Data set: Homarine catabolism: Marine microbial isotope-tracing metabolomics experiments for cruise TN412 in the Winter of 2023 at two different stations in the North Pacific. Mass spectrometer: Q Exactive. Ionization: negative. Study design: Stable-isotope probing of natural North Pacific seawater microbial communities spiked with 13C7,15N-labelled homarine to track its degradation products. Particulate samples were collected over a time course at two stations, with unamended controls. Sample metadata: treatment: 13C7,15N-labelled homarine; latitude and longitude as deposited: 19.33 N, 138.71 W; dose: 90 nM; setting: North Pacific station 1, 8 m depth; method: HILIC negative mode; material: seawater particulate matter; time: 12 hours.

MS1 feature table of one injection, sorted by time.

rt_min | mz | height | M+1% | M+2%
23.67 | 112.014 | 3.2e4 | - | -
23.69 | 419.867 | 9.2e4 | - | -
23.69 | 538.821 | 9.0e4 | - | -
23.69 | 452.853 | 8.6e4 | - | -
23.69 | 558.817 | 8.5e4 | - | -
23.69 | 142.061 | 3.3e4 | - | -
23.71 | 409.866 | 4.9e4 | - | -
23.72 | 139.062 | 5.3e4 | - | -
23.72 | 156.056 | 4.4e4 | - | -
23.74 | 138.940 | 2.8e4 | - | -
23.75 | 61.036 | 1.0e5 | - | -
23.75 | 184.007 | 8.6e4 | - | -
23.75 | 682.772 | 7.4e4 | - | -
23.75 | 112.051 | 6.1e4 | - | -
23.77 | 61.005 | 7.9e4 | - | -
23.77 | 220.084 | 5.4e4 | - | -
23.77 | 142.040 | 5.2e4 | - | -
23.77 | 168.077 | 4.5e4 | - | -
23.78 | 125.071 | 4.7e4 | - | -
23.78 | 161.083 | 3.9e4 | - | -
23.80 | 122.024 | 8.7e4 | - | -
23.80 | 154.025 | 7.1e4 | - | -
23.80 | 159.030 | 7.0e4 | - | -
23.80 | 117.045 | 6.8e4 | - | -
23.80 | 149.054 | 6.5e4 | - | -
23.80 | 195.052 | 4.9e4 | - | -
23.81 | 266.929 | 2.3e5 | - | -
23.81 | 165.078 | 8.5e4 | - | -
23.81 | 123.030 | 8.4e4 | - | -
23.81 | 844.725 | 8.2e4 | - | -
23.84 | 177.078 | 2.2e5 | - | -
23.84 | 202.073 | 1.7e5 | - | -
23.84 | 85.040 | 1.6e5 | - | -
23.84 | 87.019 | 1.5e5 | - | -
23.84 | 101.023 | 1.5e5 | - | -
23.84 | 146.072 | 1.4e5 | - | -
23.84 | 165.041 | 1.3e5 | - | -
23.84 | 147.030 | 1.2e5 | - | -
23.84 | 127.014 | 1.2e5 | - | -
23.84 | 132.019 | 1.2e5 | - | -
23.84 | 96.044 | 1.2e5 | - | -
23.84 | 201.078 | 1.2e5 | - | -
23.84 | 108.056 | 1.2e5 | - | -
23.84 | 188.057 | 1.1e5 | - | -
23.84 | 94.040 | 1.1e5 | - | -
23.84 | 117.020 | 1.1e5 | - | -
23.84 | 172.062 | 1.0e5 | - | -
23.84 | 124.039 | 8.6e4 | - | -
23.86 | 112.039 | 2.2e5 | - | -
23.86 | 110.043 | 2.1e5 | - | -
23.86 | 89.013 | 2.1e5 | - | -
23.86 | 180.077 | 1.0e5 | - | -
23.86 | 232.084 | 9.0e4 | - | -
23.88 | 153.030 | 2.0e5 | - | -
23.88 | 84.027 | 2.0e5 | - | -
23.88 | 129.030 | 1.7e5 | - | -
23.88 | 71.013 | 1.6e5 | - | -
23.88 | 134.985 | 1.6e5 | - | -
23.89 | 191.057 | 2.3e5 | - | -
23.89 | 101.060 | 2.3e5 | - | -
23.89 | 141.030 | 2.0e5 | - | -
23.89 | 134.071 | 1.7e5 | - | -
23.89 | 214.081 | 1.5e5 | - | -
23.89 | 102.019 | 1.4e5 | - | -
23.91 | 137.046 | 2.3e5 | - | -
23.92 | 112.003 | 2.1e5 | - | -
23.95 | 129.091 | 1.8e5 | - | -
23.95 | 92.049 | 1.7e5 | - | -
23.98 | 168.041 | 2.2e5 | - | -
23.98 | 104.024 | 1.9e5 | - | -
23.98 | 100.003 | 1.9e5 | - | -
23.98 | 115.039 | 1.8e5 | - | -
24.03 | 157.051 | 2.0e5 | - | -
24.04 | 168.972 | 2.3e5 | - | -
24.19 | 91.021 | 2.1e5 | - | -
24.24 | 69.016 | 2.1e5 | - | -
24.25 | 538.334 | 2.2e5 | - | -
24.40 | 293.920 | 2.3e5 | - | -
24.43 | 237.932 | 1.7e5 | - | -
24.46 | 227.009 | 1.9e5 | - | -
24.48 | 126.019 | 2.3e5 | - | -
24.51 | 87.019 | 2.2e5 | - | -
24.51 | 81.990 | 1.9e5 | - | -
24.54 | 127.014 | 2.2e5 | - | -
24.55 | 165.041 | 2.2e5 | - | -
24.55 | 168.961 | 1.8e5 | - | -
24.57 | 79.029 | 2.1e5 | - | -
24.57 | 171.067 | 1.6e5 | - | -
24.57 | 185.971 | 1.6e5 | - | -
24.57 | 117.020 | 1.6e5 | - | -
24.57 | 372.894 | 1.5e5 | - | -
24.57 | 359.894 | 1.2e5 | - | -
24.58 | 200.957 | 1.7e5 | - | -
24.60 | 124.002 | 9.7e4 | - | -
24.62 | 332.902 | 1.5e5 | - | -
24.63 | 119.061 | 8.5e4 | - | -
24.63 | 117.030 | 7.9e4 | - | -
24.65 | 291.895 | 1.3e5 | - | -
24.65 | 134.985 | 1.0e5 | - | -
24.66 | 840.699 | 1.4e5 | - | -
24.66 | 587.799 | 1.1e5 | - | -
24.66 | 61.027 | 9.1e4 | - | -
24.68 | 620.785 | 1.4e5 | - | -
24.68 | 222.915 | 1.4e5 | - | -
24.68 | 302.891 | 8.0e4 | - | -
24.69 | 628.771 | 2.1e5 | - | -
24.71 | 562.799 | 1.6e5 | - | -
24.71 | 500.825 | 1.1e5 | - | -
24.71 | 61.017 | 8.8e4 | - | -
24.71 | 372.879 | 6.7e4 | - | -
24.73 | 156.942 | 1.6e5 | - | -
24.73 | 383.856 | 1.4e5 | - | -
24.73 | 644.745 | 1.2e5 | - | -
24.73 | 418.842 | 7.9e4 | - | -
24.73 | 215.057 | 5.0e4 | - | -
24.74 | 288.896 | 2.1e5 | - | -
24.74 | 363.860 | 1.2e5 | - | -
24.74 | 434.815 | 7.4e4 | - | -
24.74 | 164.057 | 4.8e4 | - | -
24.76 | 424.830 | 1.2e5 | - | -
24.76 | 516.798 | 8.2e4 | - | -
24.76 | 206.929 | 7.4e4 | - | -
24.76 | 282.903 | 6.4e4 | - | -
24.77 | 488.783 | 1.5e5 | - | -
24.77 | 554.755 | 1.2e5 | - | -
24.77 | 532.772 | 8.5e4 | - | -
24.77 | 61.027 | 8.2e4 | - | -
24.77 | 368.843 | 8.1e4 | - | -
24.77 | 166.936 | 6.9e4 | - | -
24.77 | 114.030 | 5.9e4 | - | -
24.77 | 248.079 | 5.7e4 | - | -
24.79 | 440.803 | 7.8e4 | - | -
24.79 | 450.789 | 7.4e4 | - | -
24.80 | 344.824 | 1.9e5 | - | -
24.80 | 328.850 | 1.6e5 | - | -
24.80 | 384.817 | 1.2e5 | - | -
24.80 | 504.757 | 8.7e4 | - | -
24.80 | 570.728 | 7.3e4 | - | -
24.80 | 161.957 | 6.7e4 | - | -
24.82 | 184.929 | 2.0e5 | - | -
24.82 | 200.942 | 2.0e5 | - | -
24.82 | 442.783 | 1.2e5 | - | -
24.82 | 564.721 | 1.2e5 | - | -
24.82 | 586.703 | 9.3e4 | - | -
24.82 | 548.747 | 8.5e4 | - | -
24.82 | 388.852 | 6.7e4 | - | -
24.82 | 203.094 | 5.8e4 | - | -
24.82 | 204.053 | 5.2e4 | - | -
24.82 | 64.005 | 5.0e4 | - | -
24.83 | 183.934 | 7.0e4 | - | -
24.83 | 238.889 | 6.6e4 | - | -
24.83 | 298.877 | 6.2e4 | - | -
24.83 | 191.093 | 5.7e4 | - | -
24.83 | 131.045 | 5.3e4 | - | -
24.85 | 112.003 | 2.0e5 | - | -
24.85 | 128.034 | 1.9e5 | - | -
24.85 | 90.018 | 1.2e5 | - | -
24.85 | 148.014 | 7.8e4 | - | -
24.85 | 77.013 | 7.3e4 | - | -
24.85 | 84.044 | 6.7e4 | - | -
24.85 | 174.042 | 6.0e4 | - | -
24.85 | 71.024 | 5.5e4 | - | -
24.85 | 126.066 | 5.1e4 | - | -
24.87 | 117.020 | 1.3e5 | - | -
24.87 | 88.003 | 1.3e5 | - | -
24.87 | 197.068 | 5.0e4 | - | -
24.88 | 400.791 | 8.9e4 | - | -
24.88 | 580.695 | 7.5e4 | - | -
24.88 | 125.071 | 7.3e4 | - | -
24.88 | 128.009 | 3.7e4 | - | -
24.90 | 482.737 | 1.1e5 | - | -
24.90 | 382.844 | 6.2e4 | - | -
24.90 | 143.071 | 5.0e4 | - | -
24.90 | 596.669 | 4.7e4 | - | -
24.91 | 300.860 | 8.8e4 | - | -
24.91 | 314.851 | 4.4e4 | - | -
24.96 | 97.003 | 1.8e5 | - | -
